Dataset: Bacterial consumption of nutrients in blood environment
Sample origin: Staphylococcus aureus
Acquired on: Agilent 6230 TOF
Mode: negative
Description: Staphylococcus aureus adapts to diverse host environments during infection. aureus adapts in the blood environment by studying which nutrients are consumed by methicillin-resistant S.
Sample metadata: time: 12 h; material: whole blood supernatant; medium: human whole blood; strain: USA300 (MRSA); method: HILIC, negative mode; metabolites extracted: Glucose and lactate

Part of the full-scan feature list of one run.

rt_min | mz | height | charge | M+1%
1.30 | 427.254 | 1.3e4 | - | -
1.30 | 249.965 | 1.3e4 | - | -
1.30 | 611.445 | 1.2e4 | - | -
1.30 | 314.165 | 9.7e3 | - | -
1.30 | 771.508 | 9.5e3 | - | -
1.32 | 424.160 | 2.6e4 | - | -
1.32 | 383.229 | 2.3e4 | - | -
1.32 | 381.220 | 2.3e4 | - | -
1.32 | 265.142 | 1.7e4 | - | -
1.32 | 425.156 | 1.3e4 | - | -
1.32 | 401.242 | 1.3e4 | - | -
1.32 | 353.209 | 1.2e4 | - | -
1.32 | 133.986 | 1.0e4 | - | -
1.32 | 735.454 | 9.2e3 | - | -
1.34 | 497.307 | 2.7e4 | - | -
1.34 | 354.139 | 2.3e4 | - | -
1.34 | 327.081 | 2.2e4 | - | -
1.34 | 178.041 | 1.8e4 | - | -
1.34 | 335.232 | 1.5e4 | - | -
1.34 | 271.947 | 1.0e4 | - | -
1.35 | 355.027 | 2.3e4 | - | -
1.35 | 204.989 | 2.2e4 | - | -
1.35 | 116.034 | 1.2e4 | - | -
1.35 | 269.951 | 1.1e4 | - | -
1.35 | 1038.003 | 7.7e3 | - | -
1.37 | 432.141 | 3.4e4 | - | -
1.37 | 408.129 | 3.4e4 | - | -
1.37 | 130.042 | 2.7e4 | - | -
1.37 | 405.152 | 2.0e4 | - | -
1.37 | 352.093 | 1.7e4 | - | -
1.37 | 301.075 | 1.7e4 | - | -
1.37 | 452.095 | 1.6e4 | - | -
1.37 | 666.378 | 1.5e4 | - | -
1.37 | 229.108 | 1.4e4 | - | -
1.37 | 322.095 | 1.3e4 | - | -
1.37 | 314.086 | 1.3e4 | - | -
1.37 | 288.107 | 9.3e3 | - | -
1.39 | 209.807 | 3.4e4 | - | -
1.39 | 285.077 | 3.4e4 | - | -
1.39 | 184.019 | 3.0e4 | - | -
1.39 | 288.875 | 2.7e4 | - | -
1.39 | 201.096 | 2.6e4 | - | -
1.39 | 290.872 | 2.5e4 | - | -
1.39 | 168.019 | 2.5e4 | - | -
1.39 | 207.811 | 2.3e4 | - | -
1.39 | 557.452 | 2.1e4 | - | -
1.39 | 183.034 | 2.1e4 | - | -
1.39 | 463.173 | 1.9e4 | - | -
1.39 | 393.128 | 1.9e4 | - | -
1.39 | 386.122 | 1.8e4 | - | -
1.39 | 203.092 | 1.7e4 | - | -
1.39 | 196.809 | 1.7e4 | - | -
1.39 | 652.361 | 1.7e4 | 1 | 66
1.39 | 282.079 | 1.5e4 | - | -
1.39 | 577.476 | 1.4e4 | - | -
1.39 | 238.071 | 1.3e4 | - | -
1.39 | 262.061 | 1.1e4 | - | -
1.39 | 462.198 | 1.1e4 | - | -
1.39 | 521.205 | 1.1e4 | - | -
1.39 | 194.038 | 8.8e3 | - | -
1.40 | 72.942 | 3.4e4 | - | -
1.40 | 217.027 | 3.2e4 | - | -
1.40 | 204.087 | 3.1e4 | - | -
1.40 | 264.740 | 2.2e4 | - | -
1.40 | 226.786 | 2.2e4 | - | -
1.40 | 270.737 | 1.9e4 | - | -
1.40 | 164.834 | 1.8e4 | - | -
1.40 | 211.804 | 1.6e4 | - | -
1.40 | 157.861 | 1.3e4 | - | -
1.40 | 638.347 | 1.2e4 | - | -
1.40 | 857.515 | 1.1e4 | - | -
1.40 | 883.533 | 1.0e4 | - | -
1.40 | 108.901 | 9.4e3 | - | -
1.42 | 238.982 | 3.3e4 | - | -
1.42 | 62.987 | 1.7e4 | - | -
1.42 | 475.010 | 1.1e4 | - | -
1.42 | 116.958 | 8.4e3 | - | -
1.44 | 167.835 | 2.5e4 | - | -
1.44 | 218.776 | 2.5e4 | - | -
1.44 | 212.785 | 2.4e4 | - | -
1.44 | 378.916 | 1.1e4 | - | -
1.44 | 434.867 | 8.5e3 | - | -
1.44 | 572.996 | 8.1e3 | - | -
1.44 | 570.254 | 8.1e3 | - | -
1.45 | 154.925 | 3.2e4 | - | -
1.45 | 138.863 | 1.7e4 | - | -
1.45 | 156.923 | 1.3e4 | - | -
1.47 | 1053.873 | 1.7e4 | - | -
1.49 | 383.080 | 3.0e4 | - | -
1.49 | 512.155 | 3.0e4 | - | -
1.49 | 369.063 | 2.6e4 | - | -
1.49 | 224.023 | 2.5e4 | - | -
1.49 | 498.139 | 2.2e4 | - | -
1.49 | 281.014 | 2.0e4 | - | -
1.49 | 464.109 | 1.2e4 | - | -
1.49 | 602.895 | 9.6e3 | - | -
1.50 | 235.042 | 3.3e4 | - | -
1.50 | 650.962 | 3.3e4 | - | -
1.50 | 569.252 | 2.9e4 | - | -
1.50 | 465.177 | 2.7e4 | - | -
1.50 | 555.233 | 2.2e4 | - | -
1.50 | 700.869 | 2.1e4 | - | -
1.50 | 364.123 | 2.1e4 | - | -
1.50 | 619.287 | 2.1e4 | - | -
1.50 | 1045.993 | 2.0e4 | - | -
1.50 | 495.183 | 1.9e4 | - | -
1.50 | 552.988 | 1.9e4 | - | -
1.50 | 1087.021 | 1.8e4 | - | -
1.50 | 484.102 | 1.7e4 | - | -
1.50 | 597.288 | 1.7e4 | - | -
1.50 | 161.043 | 1.6e4 | - | -
1.50 | 787.316 | 1.5e4 | - | -
1.50 | 482.147 | 1.5e4 | - | -
1.50 | 599.315 | 1.4e4 | - | -
1.50 | 357.044 | 1.4e4 | - | -
1.50 | 356.062 | 1.4e4 | - | -
1.50 | 496.178 | 1.3e4 | - | -
1.50 | 387.067 | 1.3e4 | - | -
1.50 | 466.169 | 1.2e4 | - | -
1.50 | 151.025 | 1.2e4 | - | -
1.50 | 798.846 | 1.2e4 | - | -
1.50 | 241.005 | 1.1e4 | - | -
1.50 | 868.898 | 1.0e4 | - | -
1.50 | 283.042 | 1.0e4 | - | -
1.50 | 1015.987 | 9.7e3 | - | -
1.50 | 230.023 | 7.7e3 | - | -
1.50 | 498.909 | 7.6e3 | - | -
1.52 | 439.016 | 3.2e4 | - | -
1.52 | 453.032 | 2.8e4 | - | -
1.52 | 413.095 | 2.7e4 | - | -
1.52 | 229.044 | 2.7e4 | - | -
1.52 | 297.046 | 2.3e4 | - | -
1.52 | 379.066 | 2.2e4 | - | -
1.52 | 428.091 | 1.9e4 | - | -
1.52 | 521.214 | 1.9e4 | - | -
1.52 | 480.189 | 1.9e4 | - | -
1.52 | 748.939 | 1.8e4 | - | -
1.52 | 596.884 | 1.5e4 | - | -
1.52 | 487.124 | 1.3e4 | - | -
1.52 | 471.128 | 1.1e4 | - | -
1.52 | 110.976 | 1.0e4 | - | -
1.52 | 309.995 | 1.0e4 | - | -
1.52 | 549.235 | 7.3e3 | - | -
1.54 | 545.128 | 3.4e4 | - | -
1.54 | 713.156 | 3.1e4 | - | -
1.54 | 327.058 | 1.0e4 | - | -
1.54 | 594.162 | 9.3e3 | - | -
1.54 | 141.923 | 5.9e3 | - | -
1.55 | 245.006 | 3.3e4 | - | -
1.55 | 284.985 | 2.5e4 | - | -
1.55 | 531.002 | 1.9e4 | - | -
1.55 | 694.860 | 1.2e4 | - | -
1.55 | 549.083 | 1.2e4 | - | -
1.55 | 486.914 | 8.9e3 | - | -
1.55 | 846.917 | 7.9e3 | - | -
1.57 | 233.947 | 3.0e4 | - | -
1.57 | 524.104 | 2.3e4 | - | -
1.57 | 507.122 | 2.2e4 | - | -
1.57 | 558.930 | 2.0e4 | - | -
1.57 | 418.040 | 1.9e4 | - | -
1.57 | 680.859 | 1.6e4 | - | -
1.57 | 546.281 | 9.8e3 | - | -
1.59 | 479.021 | 2.5e4 | - | -
1.59 | 700.173 | 1.5e4 | 1 | 35
1.59 | 576.998 | 1.1e4 | - | -
1.59 | 454.114 | 1.1e4 | - | -
1.60 | 664.258 | 1.8e4 | 1 | 38
1.60 | 586.853 | 1.7e4 | - | -
1.60 | 621.227 | 1.1e4 | - | -
1.60 | 111.861 | 6.8e3 | - | -
1.62 | 256.917 | 2.6e4 | - | -
1.62 | 526.832 | 2.3e4 | - | -
1.62 | 728.793 | 2.1e4 | - | -
1.62 | 412.127 | 1.6e4 | - | -
1.62 | 872.307 | 1.3e4 | 1 | 45
1.62 | 608.835 | 1.2e4 | - | -
1.62 | 456.101 | 9.9e3 | - | -
1.62 | 624.806 | 9.5e3 | - | -
1.62 | 632.785 | 9.4e3 | - | -
1.62 | 719.205 | 8.3e3 | - | -
1.62 | 220.952 | 6.5e3 | - | -
1.64 | 1115.948 | 2.3e4 | 1 | 27
1.64 | 392.904 | 2.0e4 | - | -
1.64 | 98.971 | 1.2e4 | - | -
1.64 | 296.984 | 1.2e4 | - | -
1.64 | 428.856 | 1.1e4 | - | -
1.64 | 546.131 | 8.5e3 | - | -
1.64 | 965.064 | 7.8e3 | - | -
1.64 | 869.065 | 6.6e3 | - | -
1.64 | 774.330 | 6.3e3 | - | -
1.65 | 231.967 | 3.1e4 | - | -
1.65 | 867.086 | 3.0e4 | - | -
1.65 | 747.128 | 1.2e4 | - | -
1.65 | 1085.024 | 8.1e3 | - | -
1.65 | 987.047 | 7.7e3 | - | -
1.65 | 860.485 | 7.5e3 | - | -
1.65 | 862.503 | 7.1e3 | - | -
1.65 | 508.125 | 7.0e3 | - | -
1.67 | 521.136 | 2.1e4 | - | -
1.67 | 1065.928 | 1.3e4 | - | -
1.67 | 671.136 | 1.1e4 | - | -
1.67 | 846.503 | 8.0e3 | - | -
1.67 | 443.083 | 7.2e3 | - | -
1.69 | 642.243 | 2.9e4 | 1 | 36
1.69 | 1056.959 | 2.0e4 | - | -
1.69 | 622.271 | 1.1e4 | - | -
1.70 | 442.087 | 2.5e4 | - | -
1.70 | 544.269 | 2.3e4 | - | -
1.70 | 620.261 | 1.9e4 | - | -
1.70 | 571.132 | 1.7e4 | - | -
1.70 | 411.020 | 1.6e4 | - | -
1.70 | 308.018 | 1.1e4 | - | -
1.70 | 836.482 | 1.0e4 | - | -
1.70 | 891.386 | 9.9e3 | - | -
1.70 | 386.973 | 9.6e3 | - | -
1.72 | 306.937 | 3.3e4 | - | -
1.72 | 517.212 | 3.1e4 | 1 | 34
1.72 | 245.010 | 3.0e4 | - | -
1.72 | 473.185 | 2.4e4 | - | -
1.72 | 272.016 | 2.3e4 | - | -
1.72 | 550.087 | 2.0e4 | - | -
1.72 | 515.215 | 2.0e4 | - | -
1.72 | 313.044 | 1.9e4 | - | -
1.72 | 359.038 | 1.6e4 | - | -
1.72 | 611.882 | 1.5e4 | - | -
1.72 | 320.061 | 1.4e4 | - | -
1.72 | 868.160 | 1.1e4 | - | -
1.72 | 1021.643 | 9.1e3 | - | -
1.72 | 348.950 | 8.9e3 | - | -
1.72 | 527.170 | 8.4e3 | - | -
1.72 | 524.296 | 8.2e3 | - | -
1.72 | 820.487 | 8.2e3 | - | -
1.72 | 779.387 | 7.3e3 | - | -
1.74 | 147.028 | 3.4e4 | - | -
1.74 | 354.887 | 2.9e4 | - | -
1.74 | 174.037 | 2.7e4 | - | -
1.74 | 414.853 | 2.6e4 | - | -
1.74 | 378.855 | 2.2e4 | - | -
1.74 | 541.159 | 2.2e4 | - | -
1.74 | 185.036 | 1.8e4 | - | -
1.74 | 589.018 | 1.7e4 | - | -
1.74 | 454.196 | 1.7e4 | - | -
1.74 | 590.101 | 1.6e4 | - | -
1.74 | 708.976 | 1.6e4 | - | -
1.74 | 451.948 | 1.5e4 | - | -
1.74 | 707.308 | 1.4e4 | - | -
1.74 | 398.106 | 1.4e4 | - | -
1.74 | 302.020 | 1.3e4 | - | -
1.74 | 225.079 | 1.2e4 | - | -
1.74 | 765.372 | 1.1e4 | - | -
1.74 | 236.092 | 1.1e4 | - | -
1.74 | 368.088 | 1.1e4 | - | -
1.74 | 582.189 | 1.1e4 | - | -
1.74 | 188.051 | 1.1e4 | - | -
1.74 | 750.353 | 1.0e4 | - | -
1.74 | 380.852 | 1.0e4 | - | -
1.74 | 350.968 | 1.0e4 | - | -
1.74 | 500.228 | 9.9e3 | - | -
1.74 | 510.071 | 9.8e3 | - | -
1.74 | 410.920 | 9.5e3 | - | -
1.74 | 688.076 | 9.2e3 | - | -
1.74 | 508.896 | 8.6e3 | - | -
1.74 | 221.030 | 8.5e3 | - | -
1.74 | 646.256 | 8.0e3 | - | -
1.75 | 505.237 | 2.8e4 | - | -
1.75 | 140.993 | 2.5e4 | - | -
1.75 | 103.002 | 2.3e4 | - | -
1.75 | 316.891 | 2.3e4 | - | -
1.75 | 274.919 | 2.2e4 | - | -
1.75 | 312.945 | 2.0e4 | - | -
1.75 | 205.031 | 2.0e4 | - | -
1.75 | 371.984 | 2.0e4 | - | -
1.75 | 78.918 | 2.0e4 | - | -
1.75 | 396.852 | 1.8e4 | - | -
1.75 | 88.987 | 1.7e4 | - | -
1.75 | 298.886 | 1.7e4 | - | -
1.75 | 365.051 | 1.6e4 | - | -
1.75 | 591.145 | 1.6e4 | - | -
1.75 | 381.109 | 1.5e4 | - | -
1.75 | 199.971 | 1.5e4 | - | -
1.75 | 300.041 | 1.4e4 | - | -
1.75 | 210.047 | 1.4e4 | - | -
1.75 | 394.853 | 1.3e4 | - | -
1.75 | 531.914 | 1.2e4 | - | -
1.75 | 378.907 | 1.2e4 | - | -
1.75 | 372.064 | 1.2e4 | - | -
1.75 | 188.010 | 1.2e4 | - | -
1.75 | 592.230 | 1.1e4 | - | -
1.75 | 387.052 | 1.1e4 | - | -
1.75 | 751.355 | 9.1e3 | - | -
1.75 | 59.014 | 8.5e3 | - | -
1.75 | 596.265 | 8.4e3 | - | -
1.75 | 237.061 | 7.8e3 | - | -
1.77 | 182.031 | 3.4e4 | - | -
1.77 | 517.215 | 3.0e4 | - | -
1.77 | 721.321 | 3.0e4 | 1 | 44
1.77 | 174.947 | 2.8e4 | - | -
1.77 | 265.145 | 2.3e4 | - | -
1.77 | 479.168 | 2.3e4 | - | -
1.77 | 610.996 | 2.1e4 | - | -
1.77 | 522.219 | 2.1e4 | - | -
1.77 | 354.126 | 2.1e4 | - | -
1.77 | 200.091 | 1.8e4 | - | -
1.77 | 158.949 | 1.8e4 | - | -
1.77 | 168.018 | 1.7e4 | - | -
1.77 | 513.163 | 1.6e4 | - | -
1.77 | 655.258 | 1.6e4 | - | -
1.77 | 130.955 | 1.6e4 | - | -
1.77 | 130.048 | 1.6e4 | - | -
1.77 | 530.273 | 1.6e4 | - | -
1.77 | 483.149 | 1.6e4 | - | -
1.77 | 334.067 | 1.5e4 | - | -
1.77 | 573.177 | 1.4e4 | - | -
1.77 | 476.213 | 1.4e4 | - | -
1.77 | 389.072 | 1.2e4 | - | -
1.77 | 516.230 | 1.2e4 | - | -
1.77 | 852.294 | 1.2e4 | - | -
1.77 | 130.995 | 1.1e4 | - | -
1.77 | 435.164 | 1.1e4 | - | -
1.77 | 763.366 | 1.0e4 | - | -
1.77 | 241.009 | 1.0e4 | - | -
1.77 | 492.235 | 1.0e4 | - | -
1.77 | 230.013 | 1.0e4 | - | -
1.77 | 145.011 | 1.0e4 | - | -
1.77 | 178.884 | 9.9e3 | - | -
1.77 | 327.032 | 9.7e3 | - | -
1.77 | 497.171 | 9.1e3 | - | -
1.77 | 72.992 | 8.9e3 | - | -
1.77 | 366.042 | 8.5e3 | - | -
1.77 | 458.827 | 8.0e3 | - | -
1.79 | 413.964 | 3.3e4 | - | -
1.79 | 129.029 | 2.9e4 | - | -
1.79 | 734.218 | 2.5e4 | - | -
1.79 | 181.046 | 2.4e4 | - | -
1.79 | 749.350 | 2.4e4 | - | -
1.79 | 354.064 | 2.2e4 | - | -
1.79 | 80.916 | 2.1e4 | - | -
1.79 | 330.960 | 2.0e4 | - | -
1.79 | 508.202 | 2.0e4 | - | -
1.79 | 373.075 | 1.9e4 | - | -
1.79 | 421.144 | 1.9e4 | - | -
1.79 | 424.066 | 1.8e4 | - | -
1.79 | 160.056 | 1.8e4 | - | -
1.79 | 291.022 | 1.6e4 | - | -
1.79 | 398.116 | 1.5e4 | - | -
1.79 | 504.186 | 1.5e4 | - | -
1.79 | 513.017 | 1.3e4 | - | -
1.79 | 566.206 | 1.2e4 | - | -
1.79 | 353.206 | 1.2e4 | - | -
1.79 | 212.922 | 1.2e4 | - | -
1.79 | 527.913 | 1.1e4 | - | -
1.79 | 323.160 | 9.4e3 | - | -
1.79 | 472.133 | 9.1e3 | - | -
1.79 | 322.072 | 8.5e3 | - | -
1.79 | 582.277 | 8.5e3 | - | -
1.79 | 567.102 | 8.1e3 | - | -
1.79 | 828.932 | 8.0e3 | - | -
1.79 | 221.951 | 7.9e3 | - | -
1.80 | 208.957 | 3.4e4 | - | -
1.80 | 501.144 | 2.8e4 | - | -
1.80 | 178.840 | 2.3e4 | - | -
1.80 | 451.185 | 2.3e4 | - | -
1.80 | 407.136 | 1.9e4 | - | -
1.80 | 367.100 | 1.7e4 | - | -
1.80 | 384.082 | 1.6e4 | - | -
1.80 | 146.042 | 1.5e4 | - | -
1.80 | 537.215 | 1.3e4 | - | -
1.80 | 475.106 | 1.3e4 | - | -
1.80 | 208.012 | 1.2e4 | - | -
1.80 | 469.138 | 1.2e4 | - | -
1.80 | 309.162 | 1.2e4 | - | -
1.80 | 152.008 | 1.1e4 | - | -
1.80 | 415.051 | 1.1e4 | - | -
1.80 | 492.227 | 1.0e4 | - | -
1.80 | 455.123 | 1.0e4 | - | -
1.80 | 457.133 | 9.5e3 | - | -
1.80 | 204.983 | 9.4e3 | - | -
1.80 | 252.914 | 9.1e3 | - | -
1.80 | 137.970 | 8.9e3 | - | -
1.80 | 525.173 | 8.7e3 | - | -
1.80 | 269.126 | 8.7e3 | - | -
1.80 | 284.043 | 8.6e3 | - | -
1.80 | 459.194 | 8.4e3 | - | -
1.80 | 303.026 | 8.3e3 | - | -
1.82 | 155.864 | 3.1e4 | - | -
1.82 | 467.156 | 2.6e4 | - | -
1.82 | 180.032 | 2.2e4 | - | -
1.82 | 244.022 | 2.1e4 | - | -
1.82 | 729.875 | 2.0e4 | - | -
1.82 | 305.989 | 1.9e4 | - | -
1.82 | 268.991 | 1.8e4 | - | -
1.82 | 631.898 | 1.7e4 | - | -
1.82 | 322.005 | 1.6e4 | - | -
1.82 | 176.840 | 1.5e4 | - | -
1.82 | 303.994 | 1.4e4 | - | -
1.82 | 298.035 | 1.3e4 | - | -
1.82 | 475.109 | 1.2e4 | - | -
1.82 | 180.838 | 1.1e4 | - | -
1.82 | 568.251 | 1.0e4 | - | -
1.82 | 565.139 | 1.0e4 | - | -
